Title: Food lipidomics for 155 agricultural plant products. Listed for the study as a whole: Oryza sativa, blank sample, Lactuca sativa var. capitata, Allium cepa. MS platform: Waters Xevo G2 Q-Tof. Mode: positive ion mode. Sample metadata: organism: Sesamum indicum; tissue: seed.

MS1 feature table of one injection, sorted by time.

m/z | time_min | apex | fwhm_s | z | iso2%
275.256 | 1.58 | 3.6e2 | 3 | - | -
298.272 | 1.59 | 4.5e2 | 2 | - | -
156.141 | 1.59 | 6.0e2 | 2 | - | -
207.158 | 1.60 | 5.1e2 | 2 | - | -
171.134 | 1.60 | 4.1e2 | 4 | - | -
293.182 | 1.60 | 3.8e2 | 2 | - | -
139.041 | 1.60 | 7.3e2 | 2 | - | -
228.197 | 1.60 | 1.0e3 | 5 | - | -
392.286 | 1.60 | 4.1e2 | 4 | - | -
103.956 | 1.61 | 8.8e2 | 10 | - | -
281.249 | 1.61 | 5.8e2 | 2 | - | -
419.315 | 1.61 | 3.8e2 | 1 | - | -
277.216 | 1.62 | 1.5e3 | 3 | - | -
205.081 | 1.62 | 7.2e2 | 3 | - | -
317.207 | 1.62 | 5.8e2 | 5 | - | -
111.091 | 1.64 | 6.3e2 | 3 | - | -
267.146 | 1.64 | 4.8e2 | 2 | - | -
199.170 | 1.65 | 9.3e2 | 8 | - | -
523.342 | 1.65 | 4.4e2 | 2 | - | -
273.202 | 1.66 | 6.9e2 | 3 | - | -
145.987 | 1.66 | 5.5e2 | 2 | - | -
403.224 | 1.66 | 4.7e2 | 4 | - | -
117.092 | 1.66 | 4.2e2 | 5 | - | -
403.233 | 1.67 | 8.6e2 | 5 | - | -
504.324 | 1.69 | 4.6e2 | 4 | - | -
171.128 | 1.70 | 4.9e2 | 2 | - | -
319.283 | 1.70 | 4.3e2 | 3 | - | -
119.090 | 1.70 | 4.1e2 | 7 | - | -
194.113 | 1.72 | 6.2e2 | 2 | - | -
689.516 | 1.72 | 5.3e2 | 1 | - | -
340.390 | 1.72 | 3.9e2 | 2 | - | -
234.053 | 1.72 | 3.6e2 | 3 | - | -
538.351 | 1.73 | 1.4e3 | 4 | - | -
309.231 | 1.73 | 4.3e2 | 2 | - | -
479.292 | 1.73 | 7.3e2 | 3 | - | -
207.158 | 1.73 | 4.8e2 | 2 | - | -
372.346 | 1.73 | 3.9e2 | 2 | - | -
391.285 | 1.74 | 1.0e3 | 2 | - | -
420.333 | 1.74 | 7.3e2 | 5 | - | -
193.141 | 1.74 | 3.6e2 | 2 | - | -
275.259 | 1.74 | 7.9e2 | 7 | - | -
295.228 | 1.74 | 5.1e2 | 2 | - | -
102.089 | 1.74 | 4.7e2 | 2 | - | -
319.221 | 1.74 | 8.4e2 | 2 | - | -
298.272 | 1.74 | 5.1e2 | 3 | - | -
479.311 | 1.74 | 4.2e2 | 2 | - | -
227.195 | 1.74 | 3.5e2 | 2 | - | -
644.497 | 1.75 | 6.6e2 | 3 | - | -
228.194 | 1.75 | 1.1e3 | 6 | - | -
143.117 | 1.75 | 3.6e2 | 2 | - | -
279.161 | 1.76 | 8.8e2 | 2 | - | -
600.466 | 1.76 | 7.9e2 | 3 | - | -
318.305 | 1.76 | 3.9e2 | 2 | - | -
298.244 | 1.76 | 1.3e3 | 2 | - | -
139.044 | 1.76 | 6.4e2 | 2 | - | -
521.331 | 1.76 | 5.4e2 | 1 | - | -
281.248 | 1.77 | 7.7e2 | 6 | - | -
101.060 | 1.77 | 5.2e2 | 2 | - | -
538.343 | 1.77 | 3.6e2 | 2 | - | -
207.160 | 1.77 | 4.2e2 | 1 | - | -
119.088 | 1.77 | 3.8e2 | 5 | - | -
251.183 | 1.77 | 1.1e3 | 2 | - | -
193.144 | 1.78 | 5.4e2 | 2 | - | -
156.114 | 1.78 | 3.8e2 | 3 | - | -
526.436 | 1.78 | 4.5e2 | 3 | - | -
556.433 | 1.79 | 1.0e3 | 4 | - | -
353.266 | 1.79 | 6.1e2 | 3 | - | -
482.407 | 1.79 | 4.3e2 | 2 | - | -
556.459 | 1.79 | 3.7e2 | 2 | - | -
328.276 | 1.80 | 6.7e2 | 3 | - | -
332.278 | 1.80 | 3.6e2 | 2 | - | -
145.985 | 1.80 | 3.6e2 | 8 | - | -
255.236 | 1.80 | 4.6e2 | 3 | - | -
195.122 | 1.80 | 4.1e2 | 7 | - | -
228.197 | 1.81 | 1.1e3 | 7 | - | -
275.252 | 1.81 | 5.9e2 | 4 | - | -
391.278 | 1.81 | 1.3e3 | 4 | - | -
399.353 | 1.81 | 6.4e2 | 2 | - | -
512.408 | 1.82 | 1.1e3 | 4 | - | -
506.326 | 1.83 | 8.1e2 | 2 | - | -
293.178 | 1.83 | 3.7e2 | 3 | - | -
237.170 | 1.83 | 6.6e2 | 5 | - | -
139.048 | 1.83 | 3.9e2 | 3 | - | -
513.425 | 1.84 | 5.9e2 | 3 | - | -
603.405 | 1.84 | 4.2e2 | 4 | - | -
468.387 | 1.86 | 9.4e2 | 3 | - | -
545.346 | 1.86 | 7.5e2 | 5 | - | -
153.090 | 1.86 | 4.9e2 | 5 | - | -
311.295 | 1.86 | 4.5e2 | 4 | - | -
193.147 | 1.87 | 6.4e2 | 7 | - | -
125.094 | 1.87 | 5.2e2 | 5 | - | -
267.142 | 1.87 | 3.6e2 | 4 | - | -
518.320 | 1.89 | 5.2e2 | 3 | - | -
135.079 | 1.89 | 5.0e2 | 4 | - | -
139.042 | 1.89 | 4.8e2 | 6 | - | -
424.372 | 1.89 | 4.5e2 | 5 | - | -
319.289 | 1.89 | 4.5e2 | 6 | - | -
135.096 | 1.89 | 4.4e2 | 3 | - | -
107.068 | 1.89 | 3.5e2 | 6 | - | -
228.199 | 1.90 | 1.1e3 | 5 | - | -
